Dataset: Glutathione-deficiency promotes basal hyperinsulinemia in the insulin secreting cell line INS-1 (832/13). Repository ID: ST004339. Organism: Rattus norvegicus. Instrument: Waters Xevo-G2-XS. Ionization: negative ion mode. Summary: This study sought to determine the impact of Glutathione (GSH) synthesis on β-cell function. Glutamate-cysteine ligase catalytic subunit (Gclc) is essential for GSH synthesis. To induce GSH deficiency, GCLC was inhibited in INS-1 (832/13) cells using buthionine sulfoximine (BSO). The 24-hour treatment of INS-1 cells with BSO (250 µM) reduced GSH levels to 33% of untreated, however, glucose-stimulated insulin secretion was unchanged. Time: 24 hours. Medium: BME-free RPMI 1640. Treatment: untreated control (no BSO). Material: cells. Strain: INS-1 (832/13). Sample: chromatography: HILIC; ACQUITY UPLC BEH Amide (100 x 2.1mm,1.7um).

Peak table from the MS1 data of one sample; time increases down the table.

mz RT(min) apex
219.178 0.51 6.2e3
805.484 0.51 6.0e3
307.156 0.52 6.1e4
305.217 0.52 4.2e4
372.161 0.52 1.4e4
810.546 0.52 1.2e4
645.392 0.52 1.2e4
293.179 0.52 9.2e3
314.873 0.52 8.2e3
813.565 0.52 8.2e3
361.182 0.52 7.3e3
84.950 0.52 6.1e4
239.062 0.52 6.0e4
227.038 0.52 4.6e4
194.083 0.52 3.7e4
149.009 0.52 3.2e4
434.266 0.52 1.8e4
786.544 0.52 1.5e4
854.569 0.52 1.4e4
852.556 0.52 1.3e4
381.112 0.52 1.2e4
91.030 0.52 9.0e3
395.244 0.52 6.3e3
191.107 0.52 5.8e3
463.272 0.54 4.9e4
358.239 0.54 4.8e4
495.244 0.54 3.0e4
828.555 0.54 2.1e4
830.572 0.54 1.9e4
459.316 0.54 1.7e4
826.540 0.54 1.6e4
359.165 0.54 1.5e4
599.358 0.54 1.5e4
477.287 0.54 1.3e4
349.143 0.54 1.0e4
303.201 0.54 8.8e3
292.202 0.54 8.1e3
181.991 0.54 8.0e3
130.040 0.54 5.8e3
277.182 0.54 8.5e4
365.266 0.54 5.4e4
355.194 0.54 5.0e4
351.251 0.54 5.0e4
282.251 0.54 4.9e4
206.028 0.54 2.6e4
561.485 0.54 2.5e4
729.532 0.54 1.6e4
534.484 0.54 1.6e4
259.109 0.54 1.3e4
367.358 0.54 9.5e3
181.025 0.54 7.6e3
401.235 0.54 7.0e3
413.199 0.54 6.4e3
381.231 0.54 6.3e3
523.294 0.54 6.2e3
332.226 0.54 6.0e3
256.525 0.55 5.8e4
207.011 0.55 5.0e4
178.993 0.55 3.5e4
431.284 0.55 3.2e4
151.983 0.55 2.6e4
237.090 0.55 2.2e4
481.300 0.55 2.1e4
701.503 0.55 1.6e4
436.240 0.55 1.3e4
661.384 0.55 1.3e4
533.457 0.55 9.3e3
667.534 0.55 7.9e3
200.047 0.55 7.4e3
193.051 0.55 6.3e3
283.573 0.55 8.7e4
435.242 0.55 5.1e4
241.216 0.55 2.6e4
275.168 0.55 1.9e4
449.255 0.55 1.8e4
211.097 0.55 1.7e4
366.169 0.55 1.5e4
279.231 0.55 1.3e4
319.225 0.55 1.3e4
253.217 0.55 1.1e4
246.007 0.55 9.6e3
125.095 0.55 8.5e3
373.201 0.55 7.9e3
423.383 0.55 7.6e3
135.944 0.56 6.6e4
165.040 0.56 2.4e4
207.138 0.56 1.9e4
597.393 0.56 1.5e4
124.990 0.56 1.5e4
397.107 0.56 1.3e4
96.959 0.56 1.3e4
300.088 0.56 1.2e4
483.311 0.56 1.0e4
109.940 0.56 8.2e3
501.318 0.56 6.8e3
467.214 0.56 6.6e4
615.354 0.56 2.7e4
154.063 0.56 2.5e4
265.146 0.56 1.7e4
269.128 0.56 1.4e4
194.938 0.56 1.0e4
593.162 0.56 9.6e3
381.335 0.56 9.0e3
139.039 0.56 7.2e3
437.244 0.56 6.6e3
473.162 0.56 6.5e3
439.241 0.56 6.4e3
223.130 0.56 6.0e3
233.047 0.57 5.8e4
661.556 0.57 2.3e4
457.248 0.57 1.3e4
811.524 0.57 1.1e4
145.050 0.57 8.7e3
106.040 0.57 8.4e3
193.087 0.57 6.7e3
705.408 0.57 5.9e3
659.542 0.57 7.7e4
154.946 0.57 4.4e4
138.019 0.57 4.3e4
144.045 0.57 3.8e4
172.958 0.57 3.6e4
151.039 0.57 2.0e4
254.908 0.57 1.7e4
105.016 0.57 1.3e4
797.512 0.57 7.4e3
153.018 0.57 5.7e3
199.298 0.58 4.1e4
415.251 0.58 3.9e4
429.079 0.58 3.2e4
613.337 0.58 2.6e4
196.025 0.58 2.2e4
254.905 0.58 1.7e4
653.304 0.58 1.2e4
409.271 0.58 6.9e3
135.043 0.58 3.8e4
313.150 0.58 3.5e4
196.993 0.58 1.9e4
493.227 0.58 1.7e4
501.135 0.58 1.7e4
150.001 0.58 1.6e4
423.263 0.58 6.9e3
314.873 0.58 6.9e3
232.925 0.59 4.0e4
119.975 0.59 2.0e4
369.163 0.59 1.7e4
262.147 0.59 1.6e4
76.969 0.59 1.4e4
214.913 0.59 1.0e4
321.145 0.59 9.6e3
287.035 0.59 9.2e3
157.051 0.59 7.3e3
283.108 0.59 6.4e3
305.082 0.60 3.6e4
94.980 0.60 3.2e4
271.229 0.60 2.3e4
256.962 0.60 1.6e4
119.016 0.60 1.1e4
469.212 0.60 1.1e4
143.050 0.60 9.9e3
461.245 0.60 6.5e3
363.326 0.60 3.6e4
248.131 0.60 2.3e4
110.975 0.60 2.2e4
383.294 0.60 9.8e3
275.144 0.60 8.0e3
472.345 0.61 7.3e4
359.294 0.61 5.0e4
153.981 0.61 3.1e4
474.358 0.61 2.5e4
470.330 0.61 1.9e4
442.301 0.61 1.9e4
367.356 0.61 1.7e4
466.299 0.61 1.4e4
462.266 0.61 1.4e4
468.313 0.61 1.1e4
1042.712 0.61 7.9e3
170.004 0.61 7.5e3
465.295 0.61 6.4e3
458.329 0.61 6.4e3
416.282 0.61 8.7e4
333.279 0.61 7.7e4
371.060 0.61 4.3e4
434.235 0.61 3.4e4
249.151 0.61 3.4e4
335.294 0.61 2.6e4
339.325 0.61 1.8e4
499.307 0.61 1.7e4
464.282 0.61 1.5e4
440.282 0.61 1.5e4
665.355 0.61 1.4e4
270.006 0.61 1.1e4
414.265 0.61 1.1e4
223.133 0.61 8.9e3
436.249 0.61 8.7e3
438.266 0.61 8.1e3
687.339 0.61 8.1e3
367.149 0.61 6.3e3
529.289 0.61 5.9e3
311.297 0.62 6.3e4
410.234 0.62 4.7e4
